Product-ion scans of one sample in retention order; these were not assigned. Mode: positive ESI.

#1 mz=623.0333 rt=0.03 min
191.967 8
257.993 8
269.935 9
289.948 13
310.998 8
333.950 14
336.947 14
351.957 12
353.955 11
373.972 9
391.976 14
393.971 21
395.960 10
396.020 8
415.973 21
425.219 8
455.991 19
456.986 9
457.979 14
475.994 34
477.990 44
478.985 9
540.010 100
541.006 10
543.031 8
558.019 31
559.030 11
623.036 87

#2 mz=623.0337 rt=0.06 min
127.991 8
204.969 11
232.986 9
250.912 8
269.935 14
290.930 15
331.956 32
333.949 8
351.959 9
373.965 9
393.968 29
394.971 10
413.977 20
415.973 17
455.987 16
457.001 9
467.692 10
475.995 13
476.990 13
477.993 26
496.007 9
540.008 99
541.012 25
558.018 26
559.021 10
560.030 8
602.029 9
623.033 100

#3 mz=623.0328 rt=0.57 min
125.991 13
207.997 10
269.942 17
289.944 10
290.935 10
292.798 8
331.964 9
332.938 9
333.950 13
351.958 18
374.389 11
393.970 24
395.963 13
413.980 12
414.983 9
415.967 24
455.991 14
457.986 10
473.475 9
476.002 22
476.997 9
477.990 58
493.998 14
540.006 89
541.004 17
558.019 34
602.025 11
623.033 100

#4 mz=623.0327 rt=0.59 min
118.997 8
168.001 11
267.943 12
269.946 7
272.935 11
331.956 13
351.963 12
353.958 12
364.987 7
373.959 12
374.958 7
393.971 37
394.882 7
395.973 15
413.980 18
415.972 10
435.966 7
455.983 33
456.988 11
457.985 9
475.999 10
477.992 43
506.064 7
540.007 77
541.013 19
558.021 41
602.019 7
623.033 100

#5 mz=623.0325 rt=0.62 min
204.977 7
207.988 6
248.980 7
250.963 6
290.933 8
308.936 11
309.953 10
311.941 8
329.960 7
333.948 12
351.967 12
373.959 12
393.972 10
395.963 13
403.871 6
415.973 8
417.954 6
455.979 21
475.993 16
477.993 35
478.131 7
495.995 8
511.556 7
512.087 6
540.008 49
541.005 10
558.017 20
623.031 100

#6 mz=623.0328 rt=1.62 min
100.997 8
187.026 7
243.941 7
270.985 8
274.929 7
288.957 7
306.945 8
349.974 13
351.962 20
352.961 7
353.962 9
393.967 13
395.981 9
413.977 18
415.974 17
455.985 13
457.989 8
470.176 7
475.991 31
477.990 45
478.982 16
482.501 7
540.005 100
541.010 15
558.018 44
559.037 12
620.072 7
623.032 89

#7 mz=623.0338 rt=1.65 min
125.930 7
125.992 8
204.976 12
287.949 13
331.953 9
332.945 8
333.950 10
348.917 8
351.960 11
353.953 7
391.974 9
393.973 25
394.975 10
395.966 9
413.982 16
415.001 8
455.986 24
456.989 14
457.985 15
475.996 14
476.999 11
477.990 32
478.044 7
540.007 93
541.013 19
558.015 35
621.523 7
623.030 100

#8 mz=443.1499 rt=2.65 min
100.037 6
105.134 7
130.087 6
131.007 8
136.067 8
138.071 6
146.033 8
149.017 6
152.061 6
166.978 7
177.045 8
215.109 7
226.145 6
233.070 100
233.116 9
234.074 15
241.982 5
244.095 7
266.121 11
268.168 5
296.021 6
296.850 6
301.001 5
306.148 5
306.952 7
316.838 7
319.166 8
332.105 5

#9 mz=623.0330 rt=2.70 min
177.085 13
185.976 13
186.967 13
248.005 14
269.944 23
287.951 24
288.947 14
290.014 16
309.952 13
311.003 16
325.738 14
331.954 25
351.963 21
353.949 18
354.937 17
393.963 29
411.993 16
413.982 20
415.974 25
455.984 24
475.996 23
477.993 73
478.995 37
494.002 21
540.011 92
541.010 20
558.017 57
623.035 100

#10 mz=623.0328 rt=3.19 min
120.084 10
130.046 11
184.175 19
185.952 12
197.785 10
245.143 11
250.931 13
266.939 12
309.956 15
310.994 11
311.994 12
344.093 10
353.964 23
354.940 11
393.972 30
413.974 11
415.985 20
427.991 11
455.991 18
475.994 42
477.990 40
496.017 11
540.006 94
540.085 10
541.019 25
558.015 26
601.303 10
623.033 100

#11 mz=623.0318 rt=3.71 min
110.074 9
118.069 12
131.052 9
152.981 9
204.978 9
246.933 9
247.936 10
291.935 10
331.964 19
336.951 10
351.954 13
360.172 9
364.850 9
393.967 37
413.979 14
415.978 14
455.986 14
457.978 14
458.983 9
475.991 23
477.988 46
485.900 9
539.161 9
540.008 86
541.013 25
558.017 19
602.024 9
623.030 100

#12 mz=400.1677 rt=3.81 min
197.076 33
208.100 19
209.072 28
209.109 17
211.090 100
212.095 51
221.077 16
223.087 69
224.094 99
225.101 67
236.096 22
237.104 46
238.104 24
248.103 16
252.095 31
253.099 44
254.107 22
265.099 43
268.085 90
269.090 20
283.110 55
324.115 56
325.118 39
339.137 40
340.143 22
349.123 37
364.144 16
400.165 18

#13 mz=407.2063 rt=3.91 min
120.043 11
120.082 10
133.000 12
149.015 11
150.089 12
159.072 9
172.063 12
176.084 12
187.048 11
188.140 12
188.995 12
205.129 11
223.092 8
223.136 10
224.079 9
225.064 100
225.154 12
226.067 17
227.997 10
235.288 11
261.029 8
261.064 10
269.025 11
297.082 8
300.140 8
302.932 11
312.047 9
350.196 8

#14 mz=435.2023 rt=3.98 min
119.075 16
121.070 13
122.059 12
139.044 16
140.077 20
172.050 12
173.953 14
178.122 17
183.068 12
205.142 23
211.113 11
221.074 12
225.060 13
249.092 14
249.987 14
253.060 100
254.061 24
255.118 12
286.138 13
301.104 14
306.001 15
319.013 13
339.151 13
365.196 12
370.086 11
391.193 12
403.133 14
419.984 14

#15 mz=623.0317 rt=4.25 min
129.104 13
131.004 15
168.004 14
217.096 12
233.070 13
274.939 22
289.945 12
308.972 12
333.958 17
351.960 17
352.946 14
354.206 12
373.964 25
393.975 36
413.976 16
414.960 13
455.993 24
457.981 16
461.138 12
475.994 14
477.989 33
539.959 13
540.007 100
541.010 24
558.020 38
584.353 19
619.458 12
623.031 98

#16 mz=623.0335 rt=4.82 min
99.991 20
135.032 22
136.077 21
191.960 23
263.327 20
265.282 22
270.037 26
311.956 19
312.012 18
329.260 20
331.956 26
352.952 21
373.960 22
393.237 23
393.977 33
399.204 21
399.681 20
411.010 20
413.983 40
415.974 36
416.967 26
475.995 43
477.992 87
498.798 21
540.008 76
558.023 58
612.842 20
623.031 100

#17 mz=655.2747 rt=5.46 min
141.135 12
149.012 11
155.115 10
223.050 9
244.098 8
282.148 8
286.929 10
292.016 9
302.157 8
326.969 10
331.166 9
374.874 11
386.095 8
397.941 8
403.053 10
409.282 9
474.968 10
480.734 8
482.147 12
496.353 8
499.156 9
508.925 8
518.984 9
596.209 10
597.248 12
609.239 9
644.149 8
655.277 100

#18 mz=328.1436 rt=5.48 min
121.088 13
181.142 13
196.076 12
215.112 14
216.115 12
227.113 29
228.115 23
229.106 13
238.113 50
239.118 19
245.118 34
247.117 12
248.111 13
252.106 12
252.126 13
257.117 30
257.166 15
258.126 33
259.114 40
268.121 46
268.161 13
275.129 26
280.119 21
289.127 22
292.172 12
298.130 100
298.170 22
299.133 13

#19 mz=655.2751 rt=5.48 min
57.935 7
96.057 11
149.012 10
261.099 9
287.067 7
288.990 9
296.893 7
297.133 8
300.163 7
336.899 7
349.055 8
374.785 7
378.318 8
380.979 8
413.261 12
467.804 12
482.208 8
510.959 7
528.226 8
531.356 10
537.256 9
545.173 9
545.628 7
545.990 7
557.152 8
584.242 7
598.274 7
655.276 100

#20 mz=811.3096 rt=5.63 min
89.954 5
156.137 4
169.970 4
171.212 4
172.214 5
183.146 5
210.032 4
298.218 5
314.017 4
339.155 3
346.157 5
370.174 3
409.164 4
410.164 3
411.163 4
423.942 4
425.137 100
426.093 3
426.142 33
427.137 16
428.139 4
431.147 3
577.354 3
616.864 5
628.934 4
651.020 5
693.143 4
734.016 4

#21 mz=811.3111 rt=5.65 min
104.965 6
106.966 5
161.097 5
171.123 6
184.073 6
193.000 5
276.818 5
323.253 5
375.217 5
376.107 5
400.738 5
409.164 9
409.219 5
410.172 10
425.139 100
426.085 5
426.143 30
427.141 16
428.130 5
429.139 5
486.799 5
502.150 6
549.028 5
589.290 6
626.584 5
653.066 5
696.933 5
719.910 6

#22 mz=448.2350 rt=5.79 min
99.045 6
105.072 12
107.090 7
129.058 11
129.102 6
133.065 100
134.070 6
151.075 10
161.137 5
162.062 5
184.078 6
187.130 5
204.034 6
228.979 6
240.913 5
243.146 6
244.081 5
253.131 5
259.061 6
268.048 5
269.077 7
269.209 7
279.121 9
297.138 16
321.208 5
324.222 5
429.255 5
446.235 6

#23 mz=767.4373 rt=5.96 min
142.946 6
146.026 7
164.019 7
206.044 7
302.362 7
335.214 8
335.293 8
336.219 9
337.239 14
337.289 6
338.277 11
340.155 9
367.384 7
404.064 6
413.343 7
437.203 6
438.188 6
453.190 100
453.243 13
454.193 22
455.200 6
460.541 6
535.176 6
552.630 7
627.529 7
629.538 6
655.354 9
728.855 6

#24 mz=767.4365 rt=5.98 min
86.097 16
145.116 10
176.041 13
177.106 15
236.148 12
240.133 10
244.216 12
252.137 13
258.149 11
284.151 12
327.235 15
335.217 12
337.272 13
337.297 13
338.282 14
341.310 10
346.146 11
352.204 11
358.827 11
412.143 12
451.170 14
453.187 100
454.193 26
454.342 11
505.058 12
516.456 11
555.062 11
657.079 11

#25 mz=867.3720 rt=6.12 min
80.071 3
172.115 3
201.128 3
205.092 3
206.089 3
209.076 2
226.041 3
251.174 2
266.163 3
278.069 3
336.017 2
416.761 3
437.196 16
437.269 3
451.266 3
453.170 100
453.254 5
454.171 31
454.804 2
455.172 14
458.227 3
467.026 3
603.547 2
604.537 3
753.587 2
814.382 3
831.409 3
833.026 3

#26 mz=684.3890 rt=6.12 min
106.051 3
112.906 3
135.083 3
179.167 4
182.047 5
204.162 3
233.073 3
268.169 22
268.225 4
269.058 3
269.170 7
270.186 100
271.189 33
272.209 7
273.146 3
274.183 9
341.983 4
365.268 3
421.057 4
428.254 4
428.312 3
429.106 3
437.194 40
438.201 14
496.150 5
512.119 4
529.114 3
682.113 3

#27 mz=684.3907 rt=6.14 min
105.998 10
110.104 10
197.095 9
201.235 11
227.109 9
233.182 10
235.108 14
235.166 12
268.106 11
269.169 9
269.227 12
270.187 100
271.189 18
272.201 17
300.308 10
329.004 9
350.930 13
360.263 10
375.217 9
415.252 9
425.261 13
431.312 9
437.193 63
438.198 10
439.250 11
476.473 10
569.016 9
680.451 9

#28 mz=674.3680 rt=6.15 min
174.032 14
176.086 17
179.090 14
239.265 13
241.212 12
256.265 13
258.149 17
259.294 13
260.167 100
261.168 35
262.170 15
279.008 12
279.150 15
280.261 14
283.234 15
327.243 18
329.159 15
417.183 13
428.279 24
437.200 51
489.311 13
496.979 14
505.005 13
508.146 14
518.052 15
582.908 14
599.690 14
634.305 14

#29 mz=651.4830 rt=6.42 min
196.111 2
207.112 3
215.066 3
237.146 3
255.150 2
311.163 3
330.137 2
335.184 2
335.215 5
336.225 3
336.991 2
337.105 10
337.237 100
338.006 2
338.177 2
338.242 25
339.118 2
339.336 5
340.115 2
340.353 4
400.241 2
429.279 3
451.174 2
523.273 3
538.243 2
649.416 4

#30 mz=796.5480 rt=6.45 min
52.070 22
155.073 24
184.072 24
271.129 18
293.124 20
293.148 18
298.186 21
313.147 25
325.332 18
338.233 28
370.193 19
390.918 24
391.311 19
425.236 22
446.293 20
451.153 26
451.182 20
475.198 26
479.180 24
508.289 24
521.214 24
603.029 20
611.253 19
639.150 19
650.173 18
706.188 18
711.936 19
796.544 100

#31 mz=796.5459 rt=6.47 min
101.055 23
125.000 23
159.079 24
175.143 28
204.093 23
289.041 24
323.163 21
323.310 21
325.287 27
338.276 23
339.268 23
353.231 21
365.093 24
371.154 21
437.204 23
453.177 24
455.194 22
510.272 25
522.259 26
587.273 27
589.549 25
623.566 25
733.294 23
760.242 23
793.209 25
794.320 22
794.474 24
796.544 100

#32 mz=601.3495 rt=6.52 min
109.053 4
123.120 4
126.098 4
194.139 5
195.185 4
197.126 5
199.087 4
207.158 4
209.163 5
282.280 17
283.282 6
287.241 4
289.112 4
297.333 4
302.182 4
302.214 6
305.210 4
314.373 4
321.211 4
322.273 23
323.160 100
324.163 11
325.167 10
335.140 4
339.292 6
340.290 8
358.135 5
400.130 4

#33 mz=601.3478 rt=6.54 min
77.942 12
80.947 13
139.140 13
177.027 11
201.117 15
223.130 14
249.165 14
265.265 11
267.144 13
270.200 12
282.280 47
296.299 12
299.218 20
302.208 17
318.240 12
320.205 23
321.026 11
322.172 18
322.203 12
322.276 31
323.164 100
324.156 23
340.291 19
341.171 16
343.332 11
349.196 15
472.356 13
599.267 12

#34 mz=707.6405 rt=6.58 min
120.082 7
123.120 5
160.081 6
177.127 5
184.072 9
185.078 5
272.824 5
283.104 5
296.304 8
325.293 4
343.329 13
364.448 5
365.108 4
365.314 100
366.318 24
367.322 6
391.248 6
394.270 5
407.163 4
409.195 5
426.167 4
429.122 4
488.169 5
508.738 6
545.903 5
563.503 5
617.291 5
672.460 5

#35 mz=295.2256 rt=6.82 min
107.053 12
123.122 11
130.065 25
131.006 13
143.867 11
144.031 15
146.064 14
159.068 46
160.036 11
160.077 23
163.114 13
166.064 15
172.079 40
173.081 12
177.042 17
183.069 44
184.079 46
185.083 26
186.090 11
196.075 16
197.053 11
197.082 15
198.091 29
210.092 100
211.104 16
237.117 11
239.093 11
267.147 13

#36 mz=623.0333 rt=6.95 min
187.105 13
205.123 16
209.053 13
227.139 13
229.988 13
243.943 13
245.940 16
268.158 16
282.288 14
310.311 33
322.265 14
324.018 18
327.340 33
328.345 20
331.961 33
351.963 25
352.148 13
393.970 45
415.978 17
455.991 35
475.995 31
477.987 32
540.008 69
541.014 20
558.023 33
604.783 13
621.413 17
623.029 100

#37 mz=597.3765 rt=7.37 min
87.046 3
143.171 2
149.027 3
166.870 3
167.067 2
184.072 3
188.062 2
219.072 4
298.241 2
299.885 3
300.236 2
301.108 2
301.141 26
301.305 2
302.145 7
303.261 2
314.256 2
317.210 4
319.226 100
320.230 28
321.190 2
321.233 7
322.188 2
334.241 2
415.236 2
449.225 2
595.382 19
597.382 2

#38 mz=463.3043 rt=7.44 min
95.089 10
110.973 11
115.964 16
118.147 10
125.100 8
127.033 10
156.075 13
157.122 9
162.082 12
164.115 8
186.079 10
224.058 8
237.130 8
272.156 9
293.165 11
298.241 11
333.294 10
335.041 9
337.164 19
337.688 9
338.167 8
353.202 18
371.210 18
377.142 9
384.273 8
433.395 11
449.074 9
463.305 100

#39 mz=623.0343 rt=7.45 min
111.044 20
115.090 18
129.062 19
159.122 18
286.182 19
319.227 65
320.230 23
327.106 18
329.958 26
351.302 20
359.754 18
372.952 20
393.972 26
400.985 22
415.979 37
433.987 19
455.993 26
457.983 23
475.993 26
477.992 59
478.983 22
500.490 22
540.009 82
541.005 34
558.018 31
563.519 18
579.261 20
623.030 100

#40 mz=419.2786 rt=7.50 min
109.887 13
126.093 13
135.115 16
136.077 12
149.029 10
149.133 14
149.979 10
150.067 16
153.070 13
171.068 13
181.142 16
182.081 12
235.108 13
260.175 13
279.108 12
283.264 11
289.014 10
290.019 9
294.136 10
303.167 10
306.134 15
311.264 10
328.297 15
337.345 11
345.336 17
355.318 12
379.321 12
419.278 100

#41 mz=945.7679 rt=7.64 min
123.116 5
184.081 5
221.089 5
245.134 4
262.112 4
323.253 13
324.186 5
324.261 4
339.221 4
339.983 5
341.207 9
342.274 4
345.240 100
346.240 27
347.247 8
358.063 5
495.080 5
517.306 5
548.395 4
557.135 4
562.336 6
567.221 4
641.501 9
643.192 5
644.605 5
645.581 6
650.275 6
701.421 5

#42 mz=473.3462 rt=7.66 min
91.056 10
105.065 10
150.094 10
155.058 9
167.072 9
174.113 11
178.091 9
180.960 9
181.053 8
194.064 8
196.066 10
209.119 12
211.058 9
213.080 16
235.150 11
254.915 8
307.209 10
307.366 9
339.220 11
347.364 8
357.123 11
364.182 11
372.280 9
392.208 12
414.264 8
456.153 8
459.206 8
473.347 100

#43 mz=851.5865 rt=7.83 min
117.093 7
125.002 6
143.086 7
184.072 6
186.085 7
187.144 6
200.185 6
204.084 6
213.164 6
219.140 7
321.230 10
340.097 7
343.231 7
357.191 6
367.022 6
395.337 7
407.283 7
409.308 8
463.135 6
552.331 6
553.337 100
553.436 7
554.341 44
554.436 6
555.347 11
575.508 7
652.615 6
847.537 6

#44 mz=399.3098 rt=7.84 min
63.899 8
91.054 8
93.072 12
107.090 8
109.105 9
118.084 7
123.065 8
130.866 9
131.091 10
171.116 7
175.157 7
184.078 7
185.086 10
195.144 9
205.084 10
233.143 7
244.083 7
249.172 7
254.053 8
264.272 8
282.132 8
296.320 8
322.318 7
328.302 7
343.212 8
353.228 10
397.245 7
399.307 100

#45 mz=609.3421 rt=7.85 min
121.021 14
121.104 13
125.071 11
135.118 11
223.146 13
226.125 12
260.163 12
265.276 12
290.217 22
311.090 16
311.260 23
312.266 12
313.113 12
313.215 12
321.242 13
322.247 12
329.206 11
343.223 19
345.239 15
367.225 12
375.168 13
401.225 13
415.258 12
467.307 12
479.147 17
485.459 13
590.247 13
609.339 100

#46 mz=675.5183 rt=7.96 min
86.097 7
87.042 6
91.058 5
130.098 5
133.970 5
182.080 5
184.077 6
233.216 6
242.174 6
261.161 6
266.138 7
275.097 5
286.190 6
287.236 5
293.135 5
303.140 7
321.242 100
322.243 17
323.241 6
337.123 6
374.247 6
376.249 11
377.233 6
377.268 64
412.317 6
413.242 5
577.524 6
615.403 7

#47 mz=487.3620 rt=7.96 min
123.043 14
133.106 13
146.030 9
147.099 10
155.074 9
162.037 11
163.115 11
173.100 11
179.066 9
181.078 10
184.082 13
190.059 12
192.139 11
211.085 10
215.991 11
218.123 10
264.121 17
271.142 12
274.152 13
289.204 13
293.285 10
321.255 13
329.177 10
335.752 14
337.199 10
378.191 12
468.347 10
487.362 100

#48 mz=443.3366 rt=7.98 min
62.944 5
81.069 7
143.034 5
148.094 7
149.095 6
159.004 6
163.093 9
169.978 6
177.106 6
181.040 6
190.125 6
203.186 6
210.112 9
222.154 8
265.185 6
286.270 7
293.128 6
296.110 6
319.301 7
332.141 7
334.911 5
335.165 5
340.320 11
361.789 8
374.382 6
376.299 6
377.276 5
443.334 100

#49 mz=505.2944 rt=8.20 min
71.929 67
92.974 73
98.983 65
109.100 77
109.117 100
123.115 62
124.110 71
149.024 58
155.034 61
189.095 58
193.096 89
198.081 97
211.096 85
219.118 63
221.189 62
272.167 68
273.178 81
275.206 79
277.105 72
288.176 66
298.179 80
333.134 73
356.319 59
372.311 75
407.230 79
408.153 58
424.842 71
475.267 84

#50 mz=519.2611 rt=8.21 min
109.105 11
123.118 10
147.118 11
177.130 13
181.163 12
200.171 14
207.178 13
213.030 12
225.160 12
252.047 11
276.199 11
286.206 11
307.199 11
319.226 10
339.290 12
359.283 13
363.167 11
377.190 16
377.272 12
380.301 13
411.316 12
436.216 12
441.356 12
459.351 13
476.425 10
479.371 10
517.432 12
519.263 100

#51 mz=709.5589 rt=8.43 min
184.074 5
353.268 100
354.271 19
355.273 6
378.309 2
378.334 2
379.283 84
380.287 20
381.287 4

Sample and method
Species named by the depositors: Homo sapiens
MS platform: maXis
Study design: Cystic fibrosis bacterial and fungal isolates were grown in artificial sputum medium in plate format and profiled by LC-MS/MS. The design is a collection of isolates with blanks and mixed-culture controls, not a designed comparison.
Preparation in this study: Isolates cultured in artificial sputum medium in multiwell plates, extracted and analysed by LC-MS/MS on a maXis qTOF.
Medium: artificial sputum medium
Material: culture
Title: CF Strains ASM Media
